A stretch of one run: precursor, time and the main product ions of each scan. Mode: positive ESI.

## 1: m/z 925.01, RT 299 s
mz, Height
236.96, 2
247.93, 4
321.93, 4
453.95, 3
454.93, 3
565.96, 6
566.95, 3
677.97, 12
678.98, 4
789.99, 13
790.99, 6
922.01, 100
923.01, 36

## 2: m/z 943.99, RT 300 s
mz, Height
135.00, 22
207.11, 16
238.09, 20
348.47, 19
395.49, 24
480.50, 20
498.48, 17
508.49, 24
565.98, 16
704.71, 20
846.15, 19
902.07, 26
943.98, 100
943.99, 53

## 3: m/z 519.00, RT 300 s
mz, Height
155.98, 45
290.84, 58
291.48, 50
292.47, 70
302.46, 49
320.91, 44
321.46, 44
321.93, 78
339.48, 100
348.99, 69
381.85, 47
391.86, 47
395.51, 56
507.52, 49

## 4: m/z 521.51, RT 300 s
mz, Height
51.36, 66
92.26, 60
101.40, 63
285.90, 59
321.93, 66
329.47, 84
330.47, 93
339.48, 63
386.98, 69
395.49, 93
433.94, 100
453.94, 64
454.93, 94
459.16, 62

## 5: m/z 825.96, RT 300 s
mz, Height
202.15, 13
232.99, 15
238.96, 17
243.90, 18
263.91, 14
267.01, 14
299.93, 16
339.90, 15
372.26, 18
469.93, 23
693.95, 16
721.79, 14
786.04, 19
825.97, 100

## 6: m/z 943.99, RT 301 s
mz, Height
172.13, 47
255.10, 39
312.45, 40
313.96, 47
330.46, 53
368.36, 59
424.98, 40
451.49, 40
480.48, 42
500.48, 50
789.99, 45
852.10, 56
854.82, 50
943.99, 100

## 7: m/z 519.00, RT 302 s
mz, Height
150.97, 69
155.98, 69
168.98, 58
219.58, 58
229.93, 63
283.48, 57
321.93, 70
330.50, 71
368.46, 81
393.95, 66
395.50, 67
424.47, 63
431.95, 100
432.47, 61

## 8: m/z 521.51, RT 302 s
mz, Height
102.59, 75
149.94, 61
160.09, 72
166.02, 100
256.96, 79
292.46, 65
312.45, 87
319.94, 77
339.48, 89
348.48, 65
368.47, 61
386.48, 75
433.96, 65
451.51, 71

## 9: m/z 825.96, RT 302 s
mz, Height
182.95, 15
236.96, 15
343.41, 28
354.96, 16
408.54, 16
471.92, 15
556.89, 15
562.35, 19
581.92, 16
628.78, 17
693.95, 18
695.94, 15
825.96, 100
826.09, 26

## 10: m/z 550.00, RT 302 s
mz, Height
115.96, 95
152.95, 92
247.00, 70
256.45, 78
299.35, 71
322.66, 62
339.47, 66
365.83, 64
369.83, 66
376.45, 68
395.48, 80
418.76, 64
433.96, 100
523.97, 66

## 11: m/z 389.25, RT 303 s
mz, Height
59.73, 17
98.00, 22
119.08, 20
153.09, 22
165.07, 22
194.91, 21
300.41, 24
300.99, 22
306.44, 22
307.25, 21
316.67, 26
318.90, 19
321.40, 17
389.25, 100

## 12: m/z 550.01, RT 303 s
mz, Height
93.02, 83
99.81, 67
133.97, 74
171.07, 66
238.97, 66
302.46, 73
339.93, 67
353.89, 70
368.48, 69
377.48, 100
395.98, 87
435.83, 83
455.00, 70
545.32, 77

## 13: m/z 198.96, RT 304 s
mz, Height
60.64, 28
109.23, 33
120.96, 44
122.95, 27
130.26, 33
134.94, 43
138.95, 52
156.96, 42
157.96, 28
158.97, 36
174.98, 100
176.98, 66
177.00, 33
194.99, 31

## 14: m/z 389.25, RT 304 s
mz, Height
149.02, 63
172.97, 22
200.95, 28
235.03, 25
254.58, 26
276.44, 23
296.84, 27
300.89, 22
318.79, 24
318.89, 23
328.90, 25
343.10, 24
370.88, 23
389.25, 100

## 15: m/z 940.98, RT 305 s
mz, Height
292.48, 87
312.49, 100
386.47, 96
395.49, 85
395.91, 81
444.23, 77
451.49, 75
452.00, 98
498.51, 74
498.58, 70
600.04, 74
746.18, 72
820.65, 85
902.00, 77

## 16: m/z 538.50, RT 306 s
mz, Height
95.01, 41
229.92, 30
246.92, 35
299.92, 31
320.47, 27
320.91, 30
330.48, 55
339.48, 100
348.47, 49
368.47, 31
386.48, 56
424.46, 45
433.94, 30
508.53, 26

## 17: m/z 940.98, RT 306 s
mz, Height
339.48, 53
339.55, 52
395.48, 99
424.47, 58
451.49, 55
467.55, 53
480.49, 100
482.55, 53
498.48, 51
507.50, 81
508.00, 51
508.51, 56
678.17, 61
901.99, 53

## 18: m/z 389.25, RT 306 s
mz, Height
75.16, 47
203.02, 47
207.00, 48
231.43, 49
254.87, 45
270.89, 70
297.90, 55
327.02, 40
331.22, 41
337.23, 51
352.88, 45
354.89, 41
368.89, 53
389.24, 100

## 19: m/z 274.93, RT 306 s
mz, Height
117.96, 23
134.94, 27
158.93, 25
194.90, 24
198.93, 23
200.92, 26
212.91, 24
221.47, 25
221.95, 26
234.40, 25
234.95, 100
240.91, 25
252.96, 24
275.12, 25

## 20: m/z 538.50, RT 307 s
mz, Height
247.94, 38
312.48, 29
321.93, 30
321.97, 28
330.48, 47
339.47, 42
348.49, 63
368.47, 37
386.47, 41
395.48, 100
404.48, 29
442.49, 35
451.48, 34
454.94, 34

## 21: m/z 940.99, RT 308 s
mz, Height
179.09, 50
392.89, 57
442.49, 100
443.90, 56
481.00, 71
498.50, 51
507.49, 63
507.65, 67
507.98, 53
548.47, 62
677.98, 67
719.75, 53
789.99, 52
902.00, 63

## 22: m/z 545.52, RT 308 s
mz, Height
49.30, 35
115.96, 38
141.59, 55
175.99, 50
191.97, 38
293.98, 46
339.97, 100
348.47, 36
358.86, 35
368.96, 41
395.49, 61
430.92, 35
433.94, 36
453.95, 62

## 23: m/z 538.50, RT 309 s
mz, Height
150.97, 79
208.46, 33
236.97, 34
307.11, 34
312.46, 54
330.47, 34
330.96, 36
339.47, 89
348.48, 34
368.46, 56
376.47, 42
395.49, 100
451.49, 85
454.94, 40

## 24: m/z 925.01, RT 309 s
mz, Height
247.93, 2
321.93, 2
433.94, 3
453.94, 2
545.95, 3
565.97, 7
566.95, 2
677.97, 12
678.97, 3
789.99, 14
790.99, 4
922.01, 100
922.15, 4
923.01, 34

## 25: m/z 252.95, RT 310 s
mz, Height
94.14, 29
117.40, 27
128.99, 28
143.88, 28
180.36, 27
190.55, 29
198.93, 52
201.96, 35
215.94, 39
216.94, 61
216.97, 61
226.91, 29
234.95, 100
252.95, 41

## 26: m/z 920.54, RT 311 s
mz, Height
238.97, 7
321.93, 20
341.93, 7
433.94, 9
451.95, 7
453.95, 23
454.94, 8
565.96, 37
566.96, 12
675.97, 8
677.97, 80
678.97, 17
789.99, 100
791.00, 18

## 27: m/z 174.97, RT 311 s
mz, Height
126.63, 18
130.07, 18
133.96, 17
133.98, 30
137.93, 19
138.95, 18
138.98, 20
139.96, 17
140.11, 17
142.98, 18
148.96, 17
156.96, 38
173.00, 19
174.98, 100

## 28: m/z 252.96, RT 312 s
mz, Height
119.08, 27
147.00, 26
153.06, 27
163.65, 37
185.93, 26
198.93, 40
199.92, 26
199.94, 35
208.94, 37
216.94, 61
234.95, 100
235.95, 28
236.94, 47
252.95, 60

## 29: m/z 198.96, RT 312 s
mz, Height
92.29, 42
100.69, 45
110.00, 46
127.85, 43
138.95, 61
140.97, 50
156.98, 86
158.96, 60
170.08, 42
174.98, 100
175.98, 98
176.98, 59
178.01, 46
178.98, 63

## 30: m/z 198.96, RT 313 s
mz, Height
95.08, 20
100.94, 21
116.98, 21
120.96, 28
122.95, 23
125.93, 21
134.65, 23
134.95, 22
139.96, 26
140.96, 33
156.97, 40
158.96, 24
174.97, 100
176.98, 47

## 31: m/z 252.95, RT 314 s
mz, Height
66.23, 23
107.23, 23
111.10, 38
174.98, 25
190.14, 30
198.92, 31
205.93, 26
216.89, 28
216.93, 36
223.07, 26
234.95, 100
236.95, 24
237.97, 24
247.09, 23

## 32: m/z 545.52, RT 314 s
mz, Height
152.95, 40
185.95, 36
250.91, 45
274.46, 42
294.44, 37
311.46, 38
321.48, 38
330.47, 37
339.47, 40
368.52, 41
387.99, 43
388.46, 42
395.47, 41
404.50, 100

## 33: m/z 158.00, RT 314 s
mz, Height
98.96, 47
115.97, 47
116.47, 48
116.93, 39
133.98, 62
134.49, 50
134.95, 51
142.99, 100
147.47, 45
154.00, 41

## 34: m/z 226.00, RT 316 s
mz, Height
86.35, 56
91.50, 43
112.59, 39
119.23, 42
130.17, 54
138.96, 72
156.97, 100
166.12, 46
173.14, 46
175.94, 41
182.94, 45
184.97, 53
189.96, 53
203.05, 43

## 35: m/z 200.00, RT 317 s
mz, Height
54.48, 30
56.10, 35
119.94, 35
120.96, 35
122.95, 42
132.91, 30
134.94, 42
138.96, 32
140.96, 32
156.96, 63
158.96, 52
161.95, 32
174.98, 100
176.98, 52

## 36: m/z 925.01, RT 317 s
mz, Height
247.93, 3
321.93, 5
341.93, 3
433.94, 3
453.95, 5
545.96, 3
565.96, 9
566.96, 2
677.97, 16
678.98, 4
789.99, 16
790.99, 11
922.01, 100
923.01, 33

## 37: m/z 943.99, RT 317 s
mz, Height
193.09, 19
244.44, 22
322.01, 24
386.46, 24
395.50, 21
443.00, 19
451.98, 20
507.50, 24
553.37, 19
640.00, 25
754.79, 19
849.76, 20
902.00, 33
943.99, 100

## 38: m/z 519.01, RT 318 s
mz, Height
150.96, 49
238.96, 76
276.34, 55
292.47, 74
325.18, 51
348.47, 73
377.54, 56
377.88, 71
381.33, 58
395.48, 100
397.57, 61
404.49, 61
433.95, 52
454.94, 60

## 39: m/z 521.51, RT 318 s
mz, Height
130.74, 56
228.81, 56
246.45, 77
247.93, 68
249.10, 56
321.93, 64
321.96, 67
338.94, 57
348.47, 100
360.98, 60
361.10, 56
411.33, 56
451.95, 64
474.79, 57

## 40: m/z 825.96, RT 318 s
mz, Height
189.04, 26
245.89, 37
270.95, 29
347.96, 23
376.92, 23
469.93, 24
476.19, 24
533.06, 24
583.92, 23
627.09, 28
691.06, 24
696.92, 23
760.10, 24
825.96, 100

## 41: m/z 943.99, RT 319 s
mz, Height
133.98, 27
339.97, 31
368.47, 26
412.91, 20
424.47, 27
480.48, 23
491.12, 21
506.02, 21
507.99, 20
508.11, 26
533.26, 25
773.17, 21
902.97, 31
943.99, 100

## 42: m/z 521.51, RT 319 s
mz, Height
171.67, 58
175.99, 62
202.98, 60
206.48, 81
216.67, 66
256.97, 64
283.47, 60
312.45, 100
321.48, 58
339.46, 91
404.48, 59
425.87, 69
451.48, 70
454.96, 66

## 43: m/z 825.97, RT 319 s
mz, Height
111.19, 12
238.96, 15
247.90, 12
247.96, 12
254.98, 13
263.90, 19
295.98, 14
328.97, 14
366.93, 14
447.93, 16
522.38, 12
548.31, 13
693.92, 21
825.96, 100

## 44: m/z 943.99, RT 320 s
mz, Height
339.49, 19
366.80, 23
373.88, 17
420.20, 14
442.99, 19
482.28, 15
488.50, 14
498.64, 17
498.98, 18
507.50, 18
660.33, 26
672.37, 14
766.20, 21
943.98, 100

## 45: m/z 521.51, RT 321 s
mz, Height
168.98, 74
195.09, 51
247.94, 67
265.45, 57
283.47, 52
312.45, 59
329.46, 50
339.48, 58
342.92, 64
347.49, 55
386.48, 100
395.48, 55
453.94, 76
521.29, 54

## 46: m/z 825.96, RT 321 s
mz, Height
129.99, 19
263.90, 31
337.90, 21
355.91, 20
449.91, 20
583.92, 18
602.92, 18
652.07, 19
662.98, 19
693.97, 28
712.71, 26
753.64, 20
789.88, 23
825.95, 100

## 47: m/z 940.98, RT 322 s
mz, Height
264.59, 59
280.00, 99
329.47, 61
339.48, 66
442.49, 59
498.49, 61
499.08, 62
601.30, 72
657.95, 62
761.65, 64
771.00, 62
788.59, 67
901.99, 61
902.01, 100

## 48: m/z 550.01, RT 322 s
mz, Height
115.96, 100
117.96, 46
133.97, 58
141.99, 48
248.90, 47
249.00, 47
256.97, 42
287.15, 44
312.47, 49
339.48, 65
361.83, 47
368.31, 44
451.99, 57
547.41, 44

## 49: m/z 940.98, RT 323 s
mz, Height
167.12, 55
366.76, 66
386.48, 70
395.48, 62
413.79, 57
442.51, 63
443.00, 76
451.92, 61
498.48, 97
507.50, 76
597.43, 57
693.67, 57
789.98, 100
902.02, 58

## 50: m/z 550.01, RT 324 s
mz, Height
113.97, 93
115.96, 100
148.00, 65
185.96, 63
250.94, 71
296.98, 61
312.89, 75
321.92, 57
341.94, 69
375.49, 58
404.49, 61
453.62, 64
518.00, 58
546.97, 71

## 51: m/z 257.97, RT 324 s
mz, Height
100.98, 48
142.02, 49
167.93, 43
174.04, 48
179.01, 52
180.91, 45
182.04, 41
198.93, 73
200.93, 44
208.92, 61
216.94, 51
218.93, 51
236.95, 100
252.96, 44

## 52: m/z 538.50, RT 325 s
mz, Height
236.44, 41
250.91, 58
321.93, 42
330.47, 54
330.96, 51
332.00, 39
339.47, 70
341.94, 37
348.48, 51
357.48, 39
368.47, 100
395.48, 58
404.50, 60
491.23, 38

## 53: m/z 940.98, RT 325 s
mz, Height
155.97, 33
358.21, 43
368.47, 38
377.47, 41
433.94, 34
442.48, 38
448.27, 42
451.50, 100
453.49, 43
507.50, 54
507.63, 33
724.67, 30
775.95, 45
901.31, 30

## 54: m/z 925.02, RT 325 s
mz, Height
229.92, 2
247.93, 3
321.93, 3
453.95, 2
565.96, 6
677.97, 12
678.97, 2
789.99, 9
790.99, 4
922.01, 100
923.01, 31

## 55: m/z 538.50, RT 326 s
mz, Height
150.97, 74
264.46, 55
321.46, 73
339.48, 100
368.46, 95
386.48, 70
395.48, 90
404.47, 57
433.94, 57
443.01, 66
451.50, 90
453.94, 61
454.93, 62
474.84, 57

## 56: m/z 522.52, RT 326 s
mz, Height
131.07, 49
150.97, 63
177.35, 44
247.93, 55
249.09, 45
273.48, 43
299.92, 43
331.93, 47
341.93, 62
377.99, 44
404.51, 44
423.15, 44
442.49, 100
453.94, 62

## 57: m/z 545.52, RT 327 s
mz, Height
166.03, 56
250.92, 60
315.88, 65
329.48, 57
330.46, 59
330.96, 64
348.97, 60
350.88, 57
386.98, 57
395.49, 100
433.50, 62
433.94, 100
451.48, 67
452.03, 60

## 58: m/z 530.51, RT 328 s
mz, Height
128.95, 53
136.92, 55
171.01, 66
246.46, 60
329.11, 57
330.49, 55
339.98, 100
348.94, 54
422.98, 66
433.95, 54
443.24, 77
453.93, 52
461.80, 61
523.94, 53

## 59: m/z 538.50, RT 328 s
mz, Height
168.98, 25
176.00, 41
190.95, 30
247.94, 31
312.47, 25
339.48, 42
348.48, 34
395.48, 100
404.49, 24
407.51, 24
433.94, 35
442.48, 35
453.96, 24
454.93, 27

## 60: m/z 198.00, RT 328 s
mz, Height
59.51, 25
71.46, 30
73.54, 23
116.93, 20
120.95, 22
138.97, 25
140.96, 23
141.53, 24
153.99, 20
156.96, 27
156.98, 38
158.96, 20
170.97, 21
174.97, 100

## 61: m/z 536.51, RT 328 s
mz, Height
109.52, 41
131.43, 45
166.03, 50
250.90, 40
258.96, 46
321.92, 100
329.49, 50
329.98, 56
338.23, 41
344.95, 40
350.91, 42
365.22, 38
392.85, 49
493.73, 43

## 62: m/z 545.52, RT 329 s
mz, Height
226.46, 62
239.10, 53
302.97, 58
314.45, 49
316.86, 49
330.48, 55
342.90, 72
349.48, 49
367.55, 52
388.47, 52
395.99, 100
401.85, 49
404.49, 51
461.50, 54

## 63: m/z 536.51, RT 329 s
mz, Height
142.44, 70
154.00, 53
172.01, 51
173.10, 62
189.08, 57
264.99, 55
278.97, 55
378.22, 49
408.57, 57
422.83, 58
431.48, 52
433.95, 100
443.16, 54
469.79, 54

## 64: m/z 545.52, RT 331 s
mz, Height
149.95, 59
167.69, 52
247.93, 88
321.92, 100
348.99, 71
362.92, 53
423.48, 53
424.96, 61
433.94, 84
438.02, 58
442.97, 55
446.85, 70
500.50, 54
525.89, 53

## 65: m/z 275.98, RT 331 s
mz, Height
78.72, 32
89.43, 38
113.66, 28
134.95, 36
166.03, 37
168.93, 29
170.96, 36
198.92, 31
208.93, 26
208.95, 41
216.94, 54
234.95, 100
240.44, 26
252.96, 54

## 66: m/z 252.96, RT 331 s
mz, Height
77.65, 40
108.04, 37
127.18, 45
165.89, 36
166.76, 40
170.93, 34
172.93, 40
180.92, 40
198.93, 41
214.91, 46
216.94, 71
230.93, 50
234.95, 100
252.95, 76

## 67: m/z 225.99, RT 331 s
mz, Height
79.05, 51
98.96, 45
138.97, 45
148.94, 43
156.97, 85
157.98, 46
166.95, 53
172.11, 69
174.95, 49
174.98, 53
184.97, 100
191.01, 48
200.95, 58
224.11, 47

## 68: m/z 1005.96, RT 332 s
mz, Height
350.88, 41
365.34, 31
424.19, 29
472.98, 30
544.63, 51
548.29, 33
637.94, 30
764.69, 30
789.98, 32
846.02, 30
847.61, 33
943.99, 48
997.00, 34
1005.96, 100

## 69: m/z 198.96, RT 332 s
mz, Height
51.73, 23
89.41, 21
138.95, 29
140.97, 40
143.20, 21
153.93, 21
169.97, 24
174.97, 100
175.91, 20
175.96, 20
175.99, 25
176.98, 37
192.99, 31
193.01, 22

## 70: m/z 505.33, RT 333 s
mz, Height
155.57, 22
224.90, 24
242.13, 23
253.58, 39
261.42, 23
274.91, 24
295.19, 28
312.09, 20
383.08, 21
392.83, 34
426.88, 26
443.05, 24
464.86, 25
505.33, 100

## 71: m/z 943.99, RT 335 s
mz, Height
117.76, 22
181.02, 20
245.04, 17
368.47, 17
395.97, 25
424.47, 21
442.49, 20
451.50, 17
459.20, 18
480.47, 19
495.86, 18
677.98, 17
697.77, 18
944.00, 100

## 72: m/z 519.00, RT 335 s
mz, Height
109.65, 52
168.98, 39
226.03, 37
246.45, 38
247.93, 54
256.47, 40
312.45, 39
312.97, 42
321.93, 44
329.47, 38
339.48, 100
339.97, 65
386.49, 40
433.95, 40

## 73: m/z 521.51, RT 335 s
mz, Height
63.70, 48
247.93, 86
292.47, 100
295.21, 45
312.46, 59
321.48, 45
321.92, 53
339.47, 50
341.91, 45
343.90, 46
384.68, 48
440.80, 47
447.28, 49
453.94, 59

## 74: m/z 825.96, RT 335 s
mz, Height
127.99, 11
236.95, 12
263.90, 16
284.88, 10
300.67, 10
300.93, 11
357.91, 13
469.91, 13
526.74, 10
529.72, 11
581.96, 13
656.01, 11
825.97, 100
826.13, 11

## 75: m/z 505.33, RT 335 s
mz, Height
176.08, 40
206.46, 24
231.06, 25
247.10, 33
270.92, 36
299.88, 31
313.19, 27
314.98, 28
350.93, 31
380.33, 24
391.78, 26
458.02, 25
466.84, 25
505.33, 100

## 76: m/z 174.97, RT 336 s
mz, Height
106.97, 44
117.66, 11
119.89, 43
120.94, 50
122.95, 38
132.05, 47
138.94, 40
143.85, 40
152.95, 80
156.96, 100
158.97, 41
168.84, 46
174.97, 45

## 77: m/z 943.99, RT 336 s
mz, Height
67.77, 21
173.11, 26
346.14, 19
395.98, 20
417.35, 24
442.99, 17
451.51, 18
491.26, 21
521.12, 18
658.99, 23
801.08, 20
913.58, 18
944.00, 100
944.10, 19

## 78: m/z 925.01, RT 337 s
mz, Height
321.93, 3
433.94, 2
453.95, 4
454.94, 2
565.96, 5
677.98, 12
678.97, 5
789.99, 17
790.99, 4
922.01, 100
923.01, 44

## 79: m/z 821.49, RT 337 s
mz, Height
87.90, 54
135.06, 84
263.90, 66
272.94, 51
299.93, 59
337.91, 55
350.95, 55
361.19, 100
449.91, 51
577.97, 54
644.76, 62
693.95, 57
694.10, 67
702.63, 53

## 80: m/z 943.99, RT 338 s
mz, Height
70.11, 16
306.11, 20
391.67, 18
433.95, 22
451.53, 18
480.48, 15
506.76, 15
507.50, 25
603.87, 17
609.82, 15
747.09, 15
937.21, 17
944.00, 100
944.13, 17

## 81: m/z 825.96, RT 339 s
mz, Height
89.18, 19
155.37, 17
238.96, 18
245.95, 16
248.91, 15
254.93, 15
359.91, 18
381.94, 19
459.20, 16
565.34, 19
581.93, 23
583.91, 15
690.99, 18
825.96, 100

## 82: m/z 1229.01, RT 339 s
mz, Height
256.39, 35
566.93, 24
660.33, 22
711.68, 25
783.16, 23
858.97, 31
872.94, 33
894.06, 25
934.58, 25
975.56, 29
1097.02, 37
1099.02, 26
1229.03, 100
1229.11, 22

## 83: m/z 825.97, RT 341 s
mz, Height
95.01, 28
193.97, 30
238.96, 29
299.94, 32
321.81, 36
340.87, 28
405.92, 33
418.88, 25
426.84, 25
447.92, 32
545.99, 29
613.31, 39
693.96, 34
825.96, 100

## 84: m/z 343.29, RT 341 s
mz, Height
144.98, 13
158.93, 12
183.18, 12
240.23, 100
241.23, 37
241.25, 14
241.28, 14
263.94, 12
275.08, 12
294.92, 12
300.89, 13
309.41, 13
331.17, 12
331.23, 13

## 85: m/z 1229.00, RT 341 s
mz, Height
201.12, 32
320.94, 34
329.15, 34
330.92, 39
405.90, 35
753.97, 49
761.95, 41
852.95, 42
912.59, 33
964.97, 35
984.96, 33
1172.20, 40
1229.00, 100
1229.06, 92

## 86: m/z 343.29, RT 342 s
mz, Height
90.34, 23
110.10, 29
115.97, 31
143.29, 28
166.07, 24
178.89, 29
183.17, 23
208.89, 30
215.00, 29
240.23, 100
282.90, 23
288.10, 26
301.89, 25
330.88, 35

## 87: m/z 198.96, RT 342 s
mz, Height
53.23, 46
81.86, 46
101.97, 37
120.95, 38
122.95, 68
138.95, 65
138.97, 100
140.95, 41
154.97, 45
155.88, 47
156.97, 87
161.95, 44
174.98, 57
176.98, 67

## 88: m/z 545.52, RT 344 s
mz, Height
104.98, 53
133.97, 90
142.98, 49
194.90, 52
226.46, 50
248.92, 55
312.46, 55
313.22, 62
329.99, 49
339.48, 67
348.47, 100
405.49, 50
434.94, 54
452.31, 51

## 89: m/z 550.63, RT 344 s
mz, Height
115.96, 100
116.96, 51
142.08, 44
151.98, 44
197.09, 44
236.95, 45
329.47, 53
368.47, 87
404.49, 45
424.46, 59
431.31, 53
453.95, 45
507.53, 44
550.63, 88

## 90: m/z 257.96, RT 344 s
mz, Height
63.56, 24
82.12, 24
89.48, 25
134.94, 31
145.93, 24
154.99, 36
189.09, 27
194.92, 33
195.50, 27
198.93, 100
233.06, 25
234.95, 76
236.95, 33
252.95, 45

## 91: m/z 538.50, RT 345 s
mz, Height
186.99, 33
235.48, 33
236.95, 42
299.95, 32
319.93, 47
322.94, 33
329.46, 54
339.52, 37
368.47, 45
368.97, 32
377.89, 32
395.48, 100
423.62, 32
516.30, 35

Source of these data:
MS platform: maXis
Run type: blank
Data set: ICBG Stuffs Upload
Accession: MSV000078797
